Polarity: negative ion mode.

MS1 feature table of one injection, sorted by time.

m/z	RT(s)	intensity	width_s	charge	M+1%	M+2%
805.185	984	2.1e1	7	-	-	-
158.885	984	1.5e1	30	-	-	-
122.965	985	2.3e1	16	-	-	-
384.698	985	1.9e1	11	-	-	-
715.138	985	1.4e1	11	-	-	-
1001.224	985	1.0e1	10	-	-	-
686.475	985	9.1e0	7	-	-	-
805.608	986	1.6e1	9	-	-	-
144.878	986	1.4e1	7	-	-	-
385.701	987	1.0e1	9	-	-	-
242.812	988	1.1e1	8	-	-	-
399.681	988	7.1e0	6	-	-	-
486.259	989	8.1e0	11	-	-	-
190.880	989	6.1e0	13	-	-	-
218.817	990	2.6e1	22	-	-	-
159.884	990	2.3e1	6	-	-	-
102.930	990	1.9e1	12	-	-	-
164.889	990	1.7e1	21	-	-	-
116.091	990	1.6e1	14	-	-	-
117.049	990	8.7e0	9	-	-	-
237.805	990	5.1e0	11	-	-	-
260.807	991	6.1e0	8	-	-	-
144.881	992	1.8e1	11	-	-	-
202.850	992	1.6e1	19	-	-	-
425.093	992	1.5e1	12	-	-	-
611.397	992	9.1e0	4	-	-	-
238.856	993	8.1e0	8	-	-	-
161.886	994	2.2e1	19	-	-	-
258.970	994	1.7e1	13	-	-	-
159.887	994	1.6e1	7	-	-	-
789.196	994	1.4e1	8	-	-	-
645.502	994	1.1e1	11	-	-	-
242.868	994	1.0e1	7	-	-	-
218.984	994	1.0e1	14	-	-	-
485.265	995	2.8e1	11	-	-	-
805.616	995	1.9e1	5	-	-	-
126.899	995	1.3e1	15	-	-	-
1002.221	995	1.1e1	5	-	-	-
243.809	995	1.0e1	10	-	-	-
283.772	995	1.0e1	12	-	-	-
759.595	995	9.6e0	8	-	-	-
235.813	995	6.1e0	10	-	-	-
169.872	996	1.5e1	9	-	-	-
299.767	996	1.4e1	11	-	-	-
638.137	997	1.0e1	9	-	-	-
185.855	997	7.1e0	8	-	-	-
927.205	998	1.7e1	9	-	-	-
228.842	998	1.3e1	14	-	-	-
381.693	998	1.0e1	10	-	-	-
135.898	998	9.1e0	12	-	-	-
238.865	998	7.1e0	5	-	-	-
162.886	999	2.7e1	22	-	-	-
234.813	999	2.2e1	8	-	-	-
692.519	999	2.1e1	17	-	-	-
418.977	1000	8.1e0	6	-	-	-
143.891	1000	8.1e0	9	-	-	-
159.890	1001	1.6e1	6	-	-	-
167.873	1001	1.4e1	46	-	-	-
518.953	1001	1.2e1	6	-	-	-
265.143	1001	1.1e1	10	-	-	-
344.871	1001	7.1e0	7	-	-	-
637.134	1002	1.5e1	13	-	-	-
716.159	1002	6.3e0	9	-	-	-
593.139	1003	8.1e0	8	-	-	-
219.976	1004	2.7e1	8	-	-	-
789.197	1004	1.7e1	12	-	-	-
142.883	1004	1.3e1	8	-	-	-
268.768	1004	9.1e0	8	-	-	-
240.859	1004	8.1e0	8	-	-	-
425.086	1005	1.3e1	7	-	-	-
265.140	1005	1.0e1	10	-	-	-
197.847	1005	7.1e0	13	-	-	-
963.141	1005	5.1e0	8	-	-	-
180.984	1006	1.5e1	11	-	-	-
735.132	1006	7.1e0	7	-	-	-
640.448	1006	6.1e0	7	-	-	-
102.929	1007	1.4e1	23	-	-	-
947.178	1007	1.0e1	13	-	-	-
222.840	1007	9.1e0	8	-	-	-
196.996	1007	7.4e0	13	-	-	-
169.976	1008	1.7e1	12	-	-	-
144.915	1008	1.6e1	21	-	-	-
791.182	1008	1.1e1	7	-	-	-
927.215	1009	1.7e1	10	-	-	-
158.889	1010	1.1e1	9	-	-	-
681.522	1010	1.1e1	8	-	-	-
667.490	1010	1.0e1	8	-	-	-
180.977	1010	9.1e0	12	-	-	-
283.781	1011	8.4e0	6	-	-	-
637.136	1012	1.7e1	12	-	-	-
142.878	1012	1.6e1	24	-	-	-
639.463	1012	1.2e1	7	-	-	-
469.272	1012	7.1e0	11	-	-	-
485.272	1013	2.8e1	16	-	-	-
258.975	1013	2.1e1	11	-	-	-
1001.229	1013	1.6e1	9	-	-	-
159.889	1013	1.6e1	8	-	-	-
325.174	1014	2.0e1	17	-	-	-
164.887	1014	1.6e1	9	-	-	-
118.924	1015	1.7e1	18	-	-	-
146.897	1015	1.1e1	19	-	-	-
160.887	1016	2.5e1	13	-	-	-
457.297	1016	8.1e0	5	-	-	-
126.902	1017	2.0e1	15	-	-	-
763.535	1017	1.5e1	7	-	-	-
735.133	1017	1.1e1	7	-	-	-
185.854	1017	9.1e0	11	-	-	-
344.870	1017	5.5e0	4	-	-	-
169.872	1018	2.5e1	19	-	-	-
202.847	1018	1.5e1	8	-	-	-
469.265	1018	1.4e1	7	-	-	-
116.181	1018	1.3e1	9	-	-	-
125.926	1018	1.0e1	7	-	-	-
439.361	1019	1.7e1	5	-	-	-
176.839	1019	1.4e1	7	-	-	-
156.888	1019	1.3e1	20	-	-	-
294.168	1020	2.5e1	28	-	-	-
144.919	1020	2.0e1	45	-	-	-
179.003	1020	1.0e1	12	-	-	-
146.888	1020	1.0e1	6	-	-	-
144.880	1021	2.2e1	7	-	-	-
164.890	1021	1.1e1	15	-	-	-
268.997	1021	9.1e0	10	-	-	-
116.698	1021	7.6e0	14	-	-	-
113.987	1021	7.1e0	14	-	-	-
114.931	1022	1.5e1	21	-	-	-
158.891	1022	1.3e1	6	-	-	-
268.768	1022	1.3e1	7	-	-	-
693.495	1022	8.1e0	11	-	-	-
228.847	1022	6.1e0	5	-	-	-
425.344	1022	6.1e0	5	-	-	-
383.693	1023	1.7e1	11	-	-	-
132.918	1023	1.7e1	20	-	-	-
790.179	1023	1.5e1	9	-	-	-
1002.220	1023	1.4e1	21	-	-	-
201.850	1024	2.9e1	9	-	-	-
667.473	1024	1.3e1	10	-	-	-
216.842	1024	1.2e1	13	-	-	-
759.588	1024	1.1e1	13	-	-	-
178.836	1026	2.7e1	33	-	-	-
118.921	1026	1.8e1	18	-	-	-
806.177	1026	1.0e1	9	-	-	-
180.829	1026	9.1e0	4	-	-	-
646.501	1026	7.1e0	7	-	-	-
471.303	1026	5.1e0	8	-	-	-
202.851	1027	1.8e1	6	-	-	-
268.991	1027	1.2e1	6	-	-	-
242.805	1027	9.1e0	7	-	-	-
171.866	1027	8.1e0	11	-	-	-
295.170	1028	1.5e1	6	-	-	-
125.922	1028	9.1e0	7	-	-	-
737.549	1028	8.1e0	8	-	-	-
299.765	1028	5.1e0	6	-	-	-
805.178	1029	1.9e1	8	-	-	-
126.901	1029	1.5e1	6	-	-	-
418.986	1029	1.4e1	8	-	-	-
146.955	1030	9.1e0	7	-	-	-
130.990	1030	9.1e0	14	-	-	-
385.690	1030	4.1e0	9	-	-	-
1003.210	1032	1.1e1	14	-	-	-
164.891	1032	1.0e1	20	-	-	-
116.088	1032	9.1e0	6	-	-	-
268.771	1033	1.1e1	7	-	-	-
286.990	1033	1.0e1	8	-	-	-
368.964	1034	1.7e1	13	-	-	-
763.555	1034	1.5e1	13	-	-	-
270.770	1034	1.3e1	8	-	-	-
697.469	1034	1.2e1	5	-	-	-
198.855	1034	1.2e1	9	-	-	-
161.882	1036	1.3e1	6	-	-	-
322.698	1036	5.1e0	8	-	-	-
160.885	1037	2.0e1	27	-	-	-
162.886	1037	2.0e1	5	-	-	-
136.889	1037	1.2e1	11	-	-	-
135.894	1037	1.2e1	10	-	-	-
113.984	1037	9.1e0	11	-	-	-
625.436	1037	6.1e0	10	-	-	-
645.496	1038	1.6e1	13	-	-	-
715.173	1039	1.8e1	6	-	-	-
638.122	1039	1.0e1	6	-	-	-
179.005	1039	7.9e0	12	-	-	-
268.767	1039	6.1e0	7	-	-	-
176.835	1040	1.6e1	15	-	-	-
811.169	1040	1.4e1	7	-	-	-
735.137	1040	1.2e1	9	-	-	-
180.832	1040	1.1e1	13	-	-	-
692.510	1041	2.4e1	19	-	-	-
178.834	1041	2.1e1	8	-	-	-
142.881	1041	1.9e1	10	-	-	-
184.853	1041	1.8e1	9	-	-	-
764.541	1041	1.2e1	11	-	-	-
646.504	1042	1.0e1	14	-	-	-
318.980	1042	1.0e1	7	-	-	-
486.268	1043	1.2e1	10	-	-	-
736.132	1043	8.5e0	10	-	-	-
114.926	1043	7.1e0	11	-	-	-
425.091	1044	1.9e1	10	-	-	-
161.886	1044	1.1e1	7	-	-	-
102.931	1045	1.6e1	15	-	-	-
132.989	1045	6.1e0	8	-	-	-
501.121	1046	1.3e1	10	-	-	-
162.884	1047	2.2e1	9	-	-	-
167.870	1047	1.9e1	13	-	-	-
653.472	1047	1.3e1	8	-	-	-
381.224	1047	7.1e0	6	-	-	-
1001.230	1048	2.1e1	9	-	-	-
156.888	1048	1.8e1	21	-	-	-
265.138	1048	1.3e1	14	-	-	-
169.871	1049	2.7e1	13	-	-	-
184.858	1049	1.8e1	10	-	-	-
140.892	1049	5.1e0	6	-	-	-
353.180	1050	1.1e1	7	-	-	-
135.897	1050	8.2e0	12	-	-	-
425.091	1051	2.8e1	9	-	-	-
805.184	1051	1.8e1	15	-	-	-
294.173	1051	9.1e0	6	-	-	-
188.880	1051	5.1e0	5	-	-	-
128.026	1051	5.1e0	8	-	-	-
169.981	1052	2.4e1	14	-	-	-
178.835	1052	2.4e1	9	-	-	-
790.186	1052	1.6e1	10	1	62	-
638.126	1052	1.1e1	6	-	-	-
230.981	1052	1.1e1	10	-	-	-
593.138	1052	1.0e1	24	-	-	-
465.294	1052	8.1e0	9	-	-	-
190.880	1052	7.8e0	8	-	-	-
927.215	1053	1.8e1	11	-	-	-
167.874	1054	1.7e1	9	-	-	-
164.885	1054	1.3e1	10	-	-	-
806.595	1055	2.8e1	53	-	-	-
368.971	1055	1.5e1	12	-	-	-
806.158	1055	1.1e1	8	-	-	-
125.924	1055	6.1e0	6	-	-	-
258.975	1056	2.2e1	11	-	-	-
176.839	1056	2.2e1	10	-	-	-
763.534	1056	1.6e1	5	-	-	-
738.585	1056	1.2e1	11	-	-	-
947.171	1057	1.7e1	15	-	-	-
919.659	1058	9.1e0	6	-	-	-
325.171	1059	2.3e1	20	-	-	-
144.879	1060	2.8e1	36	-	-	-
735.143	1060	1.9e1	12	-	-	-
146.958	1060	1.5e1	9	-	-	-
723.548	1060	1.4e1	10	-	-	-
490.886	1061	2.0e1	4	-	-	-
333.930	1061	1.6e1	9	-	-	-
645.511	1061	1.6e1	7	-	-	-
469.896	1061	1.5e1	5	-	-	-
102.957	1061	1.1e1	9	-	-	-
860.802	1062	2.1e1	6	-	-	-
259.804	1062	1.9e1	6	-	-	-
714.150	1062	1.5e1	6	-	-	-
790.201	1062	1.4e1	9	-	-	-
144.918	1063	2.5e1	5	-	-	-
130.988	1063	1.2e1	21	-	-	-
129.971	1064	2.9e1	7	-	-	-
114.929	1066	1.7e1	8	-	-	-
148.894	1076	2.9e1	11	-	-	-
260.813	1076	2.3e1	7	-	-	-
233.811	1077	2.8e1	15	-	-	-
137.004	1077	2.5e1	7	-	-	-
336.760	1078	2.8e1	14	-	-	-
851.357	1080	3.0e1	7	-	-	-
608.530	1082	2.9e1	6	-	-	-
800.369	1083	2.0e1	12	-	-	-
765.401	1084	2.3e1	10	-	-	-
498.601	1085	2.2e1	11	-	-	-
605.531	1087	2.8e1	9	-	-	-
770.411	1087	2.7e1	6	-	-	-
765.413	1089	2.6e1	6	-	-	-
246.852	1090	2.8e1	9	-	-	-
475.656	1092	2.1e1	8	-	-	-
887.331	1092	1.9e1	10	-	-	-
143.894	1094	2.9e1	14	-	-	-
578.543	1094	2.7e1	10	-	-	-
441.667	1094	2.6e1	8	-	-	-
541.583	1094	1.9e1	5	-	-	-
652.477	1095	2.6e1	5	-	-	-
354.700	1095	1.6e1	8	-	-	-
143.890	1096	2.7e1	21	-	-	-
566.597	1096	2.4e1	12	-	-	-
396.813	1096	2.3e1	4	-	-	-
355.705	1096	2.0e1	12	-	-	-
140.895	1097	2.8e1	26	-	-	-
589.538	1097	2.7e1	12	-	-	-
522.593	1097	2.4e1	5	-	-	-
272.790	1098	2.2e1	8	-	-	-
352.843	1098	1.8e1	7	-	-	-
373.716	1099	2.9e1	7	-	-	-
456.670	1099	2.7e1	15	-	-	-
214.818	1099	2.5e1	9	-	-	-
501.598	1099	1.9e1	8	-	-	-
598.539	1100	3.0e1	7	-	-	-
404.694	1100	2.9e1	7	-	-	-
218.822	1100	2.4e1	4	-	-	-
535.702	1100	2.2e1	6	-	-	-
256.819	1100	1.4e1	12	-	-	-
437.648	1101	2.9e1	7	-	-	-
391.810	1101	2.2e1	7	-	-	-
220.819	1101	2.0e1	12	-	-	-
202.893	1101	1.8e1	14	-	-	-
192.883	1102	1.9e1	14	-	-	-
665.472	1103	1.9e1	9	-	-	-
270.787	1104	2.0e1	12	-	-	-
403.695	1105	2.1e1	6	-	-	-
688.485	1105	1.9e1	14	-	-	-
415.672	1105	1.5e1	9	-	-	-
502.596	1106	2.8e1	9	-	-	-
312.774	1106	2.5e1	26	-	-	-
432.645	1106	2.4e1	12	-	-	-
216.819	1106	2.3e1	27	-	-	-
393.813	1106	2.1e1	15	-	-	-
356.710	1106	2.0e1	19	-	-	-
163.883	1106	2.0e1	9	-	-	-
549.587	1107	1.8e1	6	-	-	-
354.705	1107	1.7e1	9	-	-	-
508.591	1108	2.9e1	8	-	-	-
550.582	1108	2.5e1	11	-	-	-
607.578	1108	2.4e1	7	-	-	-
678.570	1108	2.1e1	10	-	-	-
567.580	1108	2.0e1	10	-	-	-
289.758	1109	1.9e1	5	-	-	-
555.607	1109	1.9e1	8	-	-	-
145.892	1109	1.7e1	11	-	-	-
746.447	1109	1.5e1	12	-	-	-
215.820	1109	1.4e1	10	-	-	-
444.664	1110	2.4e1	8	-	-	-
187.882	1110	2.1e1	20	-	-	-
340.850	1110	1.7e1	7	-	-	-
220.823	1111	2.7e1	22	-	-	-
503.597	1111	2.6e1	6	-	-	-
214.818	1111	1.4e1	13	-	-	-
634.557	1112	2.4e1	8	-	-	-
217.818	1112	2.1e1	8	-	-	-
476.660	1112	2.0e1	5	-	-	-
407.697	1112	1.6e1	12	-	-	-
367.718	1113	2.7e1	7	-	-	-
414.740	1113	1.5e1	13	-	-	-
260.816	1113	1.1e1	9	-	-	-
596.544	1114	2.8e1	14	-	-	-
523.614	1114	2.8e1	11	-	-	-
163.881	1114	2.1e1	13	-	-	-
443.658	1114	1.9e1	6	-	-	-
446.739	1114	1.6e1	7	-	-	-
443.671	1115	2.5e1	12	-	-	-
403.707	1115	1.7e1	6	-	-	-
436.660	1116	2.9e1	6	-	-	-
673.539	1116	1.7e1	6	-	-	-
687.507	1117	1.9e1	6	-	-	-
594.537	1117	1.9e1	5	-	-	-
272.787	1117	1.8e1	16	-	-	-
202.883	1117	1.4e1	9	-	-	-
590.545	1118	2.5e1	11	-	-	-
437.662	1118	2.2e1	8	-	-	-
642.534	1118	2.2e1	9	-	-	-
143.894	1118	2.0e1	8	-	-	-
449.660	1119	2.5e1	9	-	-	-
406.689	1119	2.1e1	7	-	-	-
259.817	1119	1.4e1	6	-	-	-
242.858	1120	2.3e1	8	-	-	-
435.658	1120	2.3e1	8	-	-	-
441.662	1120	2.3e1	8	-	-	-
166.884	1120	2.1e1	9	-	-	-
746.469	1120	2.0e1	10	-	-	-
354.711	1120	1.5e1	13	-	-	-
532.693	1121	2.1e1	8	-	-	-
667.494	1121	2.0e1	7	-	-	-
270.858	1121	1.9e1	13	-	-	-
146.932	1121	1.5e1	5	-	-	-
758.464	1121	1.4e1	8	-	-	-
453.668	1122	2.8e1	9	-	-	-
144.893	1122	2.7e1	18	-	-	-
247.927	1122	2.5e1	8	-	-	-
218.818	1122	2.2e1	15	-	-	-
190.879	1122	2.2e1	7	-	-	-
555.601	1122	1.7e1	7	-	-	-
288.770	1122	1.7e1	6	-	-	-
355.700	1122	1.4e1	12	-	-	-
506.597	1123	2.4e1	13	-	-	-
217.818	1123	2.1e1	8	-	-	-
443.664	1123	2.1e1	6	-	-	-
512.593	1123	1.8e1	7	-	-	-
270.791	1123	1.8e1	7	-	-	-
519.602	1123	1.6e1	12	-	-	-
381.706	1123	1.4e1	8	-	-	-
189.882	1123	1.4e1	9	-	-	-
319.766	1125	1.9e1	6	-	-	-
544.591	1125	1.5e1	12	-	-	-
217.823	1126	2.2e1	8	-	-	-
356.706	1127	2.3e1	11	-	-	-
504.592	1127	2.1e1	5	-	-	-
413.662	1127	1.3e1	7	-	-	-
585.564	1128	2.1e1	7	-	-	-
375.699	1128	1.7e1	14	-	-	-
383.701	1128	1.6e1	8	-	-	-
256.818	1128	1.2e1	8	-	-	-
456.662	1129	1.9e1	4	-	-	-
146.927	1129	1.7e1	8	-	-	-
377.690	1129	1.7e1	9	-	-	-
367.714	1130	2.6e1	8	-	-	-
